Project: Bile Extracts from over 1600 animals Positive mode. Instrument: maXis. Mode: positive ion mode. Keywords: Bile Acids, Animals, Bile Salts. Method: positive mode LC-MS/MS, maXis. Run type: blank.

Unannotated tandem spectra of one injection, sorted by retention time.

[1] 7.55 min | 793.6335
mz,intensity
250.1781,100
184.0740,41
236.1614,35
266.1719,31
221.1744,23
206.1479,15
251.1780,13
362.2998,10
406.2885,9
222.1801,9
164.1027,9
178.1201,8
150.0865,8
248.1586,7
237.1643,6
180.0988,6
220.1667,5
408.3126,5

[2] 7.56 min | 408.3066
mz,intensity
184.0721,100
250.1753,96
264.2658,52
266.1756,32
178.1164,29
206.1496,24
150.0862,17
164.1015,16
192.1293,13
251.1719,12
265.2676,11
122.0596,10
248.1629,10
185.0729,10
136.0728,8
136.0622,7
137.0805,6
264.2062,6

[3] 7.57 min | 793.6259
mz,intensity
184.0725,100
250.1760,71
236.1584,26
185.0759,15
266.1665,13
184.0380,11
221.1694,11
150.0905,8
236.1282,8
362.3056,8
164.1022,8
251.1822,6
206.1543,6
146.9844,5
270.9784,5
136.0727,5
267.1808,5
251.1608,5

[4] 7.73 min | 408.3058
mz,intensity
184.0716,100
264.2640,51
124.9982,13
265.2592,9
185.0735,8
250.1662,5
185.0415,4

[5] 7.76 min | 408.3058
mz,intensity
184.0721,100
264.2649,57
124.9984,11
265.2758,8
185.0738,7
250.1728,5

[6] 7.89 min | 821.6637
mz,intensity
184.0710,100
638.5899,23
146.9777,23
821.6577,12
763.5577,11
185.0773,10
762.5688,10
640.5838,7
186.0763,7
763.5187,7
226.9509,7
242.9443,6
707.4984,6
420.8942,5
766.5822,5
216.9260,5
639.5659,5
638.5190,5

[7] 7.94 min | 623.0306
mz,intensity
623.0323,100
540.0107,85
477.9890,40
558.0187,30
475.9948,27
393.9678,24
415.9693,20
455.9863,20
539.9445,15
541.0128,15
331.9394,15
351.9594,13
289.9426,12
413.9771,11
352.9443,10
457.9809,9
354.9419,8
125.9871,7

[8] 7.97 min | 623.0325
mz,intensity
540.0039,100
623.0341,96
477.9883,52
558.0191,45
393.9695,34
475.9972,32
455.9830,30
415.9690,17
413.9696,16
395.9543,15
353.9482,14
541.0141,14
457.9779,11
289.9424,11
333.9476,10
539.9100,10
290.9302,10
352.9423,8

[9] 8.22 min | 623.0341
mz,intensity
540.0094,100
623.0359,90
477.9892,44
558.0204,33
455.9873,29
475.9914,24
413.9785,19
415.9736,17
393.9805,16
331.9554,15
541.0182,14
353.9529,13
478.9927,11
349.9643,11
351.9631,10
329.9530,10
393.9507,10
125.9939,8

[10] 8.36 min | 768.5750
mz,intensity
184.0710,100
226.9510,41
146.9784,17
768.5864,13
707.5031,12
709.5116,10
766.5057,10
200.9465,8
563.5467,7
585.5290,6
163.9988,6
158.9609,6
185.0794,5
710.5479,5
583.5195,5
119.0812,5
604.5115,5
245.2279,4

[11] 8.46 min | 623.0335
mz,intensity
540.0066,100
623.0317,97
477.9894,33
558.0168,33
393.9718,31
455.9854,22
541.0101,19
475.9906,18
415.9604,18
331.9543,17
413.9668,17
457.9761,11
290.9370,11
329.9552,10
351.9556,9
478.9706,9
226.9518,8
336.9485,7

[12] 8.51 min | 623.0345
mz,intensity
623.0295,100
539.9988,77
477.9912,36
558.0151,34
475.9875,25
455.9861,20
393.9621,20
331.9515,17
226.9475,16
413.9744,16
415.9771,14
541.0092,13
287.9442,12
289.9474,12
351.9567,12
557.9543,11
457.9890,11
168.0005,8

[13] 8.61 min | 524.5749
mz,intensity
524.5724,100
296.3293,65
268.2955,62
297.3353,24
522.5888,16
184.8875,11
506.5556,10
300.3207,10
269.2946,8
268.2514,7
252.8673,6
270.3179,5
272.3061,4

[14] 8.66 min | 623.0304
mz,intensity
540.0064,100
623.0296,94
558.0057,38
475.9980,27
393.9663,27
477.9869,23
455.9851,21
541.0161,17
413.9758,14
289.9432,13
415.9736,12
331.9617,11
216.9220,10
269.9361,10
478.9736,10
290.9325,9
411.9806,9
351.9550,8

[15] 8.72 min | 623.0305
mz,intensity
540.0078,100
623.0297,72
477.9854,47
558.0173,35
475.9967,26
413.9751,23
393.9745,22
455.9923,20
541.0082,16
331.9632,16
290.9283,15
226.9525,14
158.9669,14
415.9738,13
353.9490,12
200.9542,12
395.9652,11
373.9636,11

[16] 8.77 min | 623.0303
mz,intensity
540.0071,100
623.0307,68
477.9948,48
393.9712,43
557.9995,31
331.9535,25
226.9483,24
413.9732,21
475.9909,20
455.9712,20
289.9388,17
415.9728,17
351.9557,15
540.9738,13
541.0039,12
353.9470,11
373.9694,11
216.9251,10

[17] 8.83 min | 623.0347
mz,intensity
540.0071,100
623.0334,65
477.9940,29
455.9873,28
558.0244,26
475.9877,22
393.9642,18
477.9628,17
557.9948,17
226.9512,16
540.9974,13
158.9688,12
413.9728,12
415.9544,12
216.9231,10
329.9650,10
292.9273,9
200.9548,9

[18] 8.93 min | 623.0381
mz,intensity
623.0324,100
540.0072,95
477.9883,39
558.0210,35
415.9666,27
226.9491,25
158.9645,21
216.9196,21
455.9838,20
539.9413,18
475.9837,16
331.9434,16
393.9644,16
413.9682,15
294.9376,14
287.9398,14
291.9364,11
352.9514,11

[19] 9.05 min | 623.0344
mz,intensity
540.0087,100
623.0342,85
558.0170,38
477.9826,35
393.9710,29
226.9529,29
475.9916,27
216.9240,26
340.3590,20
557.9733,20
158.9620,17
331.9529,17
455.9849,16
415.9653,15
540.9690,13
478.9885,12
309.9417,12
373.9714,12

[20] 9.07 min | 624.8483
mz,intensity
622.0286,100
539.9924,21
623.0028,15
477.9944,10
226.9456,9
621.8889,9
218.9201,8
415.9693,7
340.3608,7
475.9775,7
200.9485,5
558.0080,5
351.9501,5
393.9694,5
311.9481,5
477.9600,5
340.3389,4
413.9781,4

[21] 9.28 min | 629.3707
mz,intensity
629.3699,100
158.9607,27
226.9498,14
218.9169,13
200.9515,9
627.5695,9
270.9725,7
294.8576,7
218.8597,6
627.6204,6
177.0525,6
216.8917,5

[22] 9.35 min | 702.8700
mz,intensity
226.9513,100
158.9624,30
200.9497,9
227.9559,9
216.9276,7
430.9053,6
700.6243,6
255.1551,6
273.1480,5
294.8732,5
221.1430,4
174.9444,4
569.3816,4

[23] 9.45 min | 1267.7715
mz,intensity
1199.7729,100
1200.7889,99
1201.7726,44
1202.7808,10
1198.7593,8
1202.7432,8
1197.6984,5
1199.4999,5

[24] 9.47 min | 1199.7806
mz,intensity
1199.7786,100
1197.7408,3
216.9321,3
1197.6864,2
294.9408,2
867.7380,2
729.3364,2
835.6558,2
362.9126,2

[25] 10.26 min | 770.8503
mz,intensity
226.9482,100
362.9280,19
158.9660,17
294.9334,12
430.9101,6
228.9665,5
134.9978,5
709.5295,4
331.9974,4

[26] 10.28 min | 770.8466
mz,intensity
226.9481,100
158.9648,34
362.9241,16
294.9356,9
218.9022,5
430.9109,4

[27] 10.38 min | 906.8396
mz,intensity
226.9533,100
430.9166,32
362.9171,31
294.9366,19
158.9669,14
841.6986,11
841.7302,10
227.9502,9
499.1776,7
326.8960,5
609.5030,5
226.9057,5
139.0304,5
315.0125,5
533.8481,5

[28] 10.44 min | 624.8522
mz,intensity
622.0297,100
226.9559,21
623.0304,20
216.9204,17
540.0141,16
218.9161,10
158.9693,10
352.9061,7
340.3599,6
559.0153,6
373.9546,6
393.9363,6
477.9686,6
247.9197,5
411.9515,5
311.3155,5
455.9991,5
291.9499,5

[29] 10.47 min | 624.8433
mz,intensity
622.0291,100
216.9224,27
540.0066,24
226.9476,23
623.0325,23
477.9949,10
158.9508,8
218.9217,7
621.8961,7
393.9712,7
478.9489,7
291.9290,6
413.9842,6
558.0115,6
311.2463,6
622.9830,5
200.9429,5
167.9667,5

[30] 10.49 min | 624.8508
mz,intensity
622.0305,100
226.9517,37
623.0358,33
158.9627,24
540.0071,16
218.9216,13
216.9266,13
558.0156,10
226.9216,10
393.9908,10
478.0048,9
200.9538,6
311.2901,6
413.9780,6
542.0114,6
457.9793,6
621.8654,6
622.8598,5

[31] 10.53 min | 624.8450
mz,intensity
622.0291,100
623.0267,26
540.0065,21
226.9526,20
216.9169,18
621.9272,17
393.9713,15
340.3479,11
477.9946,10
125.9888,8
415.9738,7
413.9552,6
331.9488,6
621.8039,5
174.9652,5
148.9644,5
217.8680,4
311.2515,4

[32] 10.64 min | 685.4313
mz,intensity
685.4403,100
226.9541,17
683.6282,11
200.9527,8
281.0005,6
158.9498,5
226.9285,5
394.8948,5

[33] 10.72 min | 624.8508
mz,intensity
622.0312,100
158.9639,27
226.9490,26
623.0252,25
539.9932,13
200.9497,10
216.9122,10
218.9207,9
558.0085,9
415.9689,9
477.9933,8
557.9391,8
475.9784,8
340.3564,6
351.9500,6
455.9987,6
294.9487,5
621.9163,5

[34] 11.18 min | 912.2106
mz,intensity
912.2205,100
239.0963,21
240.1009,19
226.9499,15
357.0657,12
200.9555,11
225.0453,10
241.0668,8
158.9585,8
360.0140,8
842.7351,8
242.0902,8
285.0075,7
270.9791,7
358.9560,7
167.0508,7
294.9402,7
298.0198,7

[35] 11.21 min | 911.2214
mz,intensity
911.2206,100
226.9493,38
239.0926,15
359.0274,13
355.0670,11
225.0406,11
429.0836,10
299.0694,10
361.0283,9
241.1039,9
240.0921,8
360.0302,8
356.0737,8
431.0573,8
357.0705,7
362.9214,7
431.0875,7
498.9100,6

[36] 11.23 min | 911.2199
mz,intensity
911.2122,100
226.9521,51
239.0959,28
361.0210,20
359.0304,18
299.0458,18
362.9140,13
356.0634,11
357.0617,10
240.0993,10
430.0877,10
355.0616,9
707.5925,9
432.0839,8
158.9613,8
225.0418,8
241.0863,8
298.0281,7

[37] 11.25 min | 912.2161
mz,intensity
912.2216,100
226.9513,45
239.0896,12
359.0262,10
360.0295,10
301.0571,9
303.0090,8
430.0667,8
167.0602,7
841.7024,7
431.0914,7
299.0682,7
357.0621,6
356.0516,6
234.9950,6
227.0417,6
305.0071,6
302.0656,6

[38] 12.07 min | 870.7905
mz,intensity
226.9492,100
362.9233,14
158.9631,11
227.9531,9
270.9860,6
135.0021,6
430.9064,6
200.9531,5
268.9492,5
393.2251,5
243.9311,5
868.7486,5

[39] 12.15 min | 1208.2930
mz,intensity
1208.2994,100
226.9492,61
430.9146,20
362.9254,17
498.9066,14
158.9650,11
200.9519,10
566.8759,8
216.9207,7
404.9064,7
394.8840,7
634.8596,7
499.8996,6
355.0639,6
936.7910,6
447.9042,6
592.8217,6
243.9448,6

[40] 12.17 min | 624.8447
mz,intensity
622.0306,100
226.9497,44
216.9214,23
200.9540,22
623.0327,20
158.9639,16
539.9822,13
621.9271,13
477.9938,12
455.9856,9
413.9801,8
558.0212,8
218.9280,8
415.9668,8
245.9297,6
621.7408,6
393.9366,6
333.9520,5

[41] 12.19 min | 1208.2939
mz,intensity
1208.3030,100
226.9495,25
362.9149,8
430.9142,8
498.9025,6
294.9358,6
158.9655,4
634.8781,4
666.8484,3
634.8276,3
702.8875,3
430.8507,2
472.8968,2
651.8597,2
796.7625,2
702.7773,2
326.9052,2
227.9601,2

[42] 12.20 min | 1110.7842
mz,intensity
226.9528,100
430.9071,66
362.9249,43
566.8997,30
498.8920,30
634.8833,21
158.9618,19
294.9415,17
566.8543,15
770.8668,12
702.8330,11
702.8800,9
336.9118,8
838.6849,7
566.8006,6
835.6473,6
200.9480,6
363.9220,5

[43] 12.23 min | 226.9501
mz,intensity
162.9917,100
164.9911,42
174.9829,11
172.9908,9
162.9567,8
172.9581,6
225.1059,4

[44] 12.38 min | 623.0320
mz,intensity
540.0035,100
623.0327,78
477.9903,38
393.9712,29
558.0123,26
455.9766,24
475.9876,22
415.9688,18
413.9648,14
413.9825,14
331.9527,13
540.9966,11
457.9698,9
292.9273,9
353.9561,9
289.9407,9
478.9839,9
351.9657,8

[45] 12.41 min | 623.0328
mz,intensity
540.0076,100
623.0326,81
477.9877,33
558.0135,25
393.9746,21
455.9888,20
475.9869,16
413.9745,13
541.0125,12
415.9715,11
457.9854,11
331.9551,11
351.9572,10
289.9445,9
373.9615,9
329.9605,9
269.9339,8
395.9726,6

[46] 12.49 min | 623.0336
mz,intensity
540.0074,100
623.0331,97
477.9861,41
558.0160,32
475.9930,30
393.9672,24
455.9897,23
413.9783,18
331.9516,17
415.9759,14
541.0012,12
351.9576,12
478.9777,8
247.9337,7
457.9767,6
373.9593,6
287.9454,6
353.9482,5

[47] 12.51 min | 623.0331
mz,intensity
540.0067,100
623.0330,87
558.0164,35
477.9878,35
475.9935,25
393.9711,22
455.9841,20
413.9738,16
415.9726,14
541.0091,12
331.9535,10
457.9791,9
351.9578,8
373.9684,8
289.9372,8
349.9577,7
269.9367,6
291.9398,6

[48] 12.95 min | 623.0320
mz,intensity
540.0069,100
623.0347,93
477.9909,42
558.0195,36
475.9964,27
393.9664,23
455.9858,22
331.9535,15
413.9783,14
415.9694,14
541.0118,12
351.9600,11
457.9818,9
289.9415,7
353.9558,6
269.9358,6
333.9483,5
309.9505,5

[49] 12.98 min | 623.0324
mz,intensity
540.0068,100
623.0338,79
477.9914,35
558.0174,31
393.9681,23
475.9925,22
455.9884,16
415.9716,15
413.9737,15
331.9510,13
541.0098,12
351.9609,9
289.9425,7
478.9831,7
333.9449,6
290.9264,6
329.9603,5
395.9664,5

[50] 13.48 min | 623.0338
mz,intensity
540.0063,100
623.0319,90
558.0180,38
477.9886,37
393.9716,32
475.9909,28
455.9880,27
415.9738,17
413.9780,16
331.9531,15
541.0087,14
351.9581,11
289.9426,9
457.9793,7
329.9557,7
333.9497,6
269.9349,6
478.9883,6

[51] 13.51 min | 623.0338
mz,intensity
540.0060,100
623.0319,97
477.9894,39
558.0156,32
475.9910,24
393.9705,24
455.9910,18
415.9711,14
541.0067,14
413.9764,13
331.9524,13
351.9592,10
457.9809,8
289.9442,7
478.9964,6
333.9460,6
290.9237,5
269.9369,5

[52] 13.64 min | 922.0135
mz,intensity
922.0221,100
301.1190,6
247.9242,5
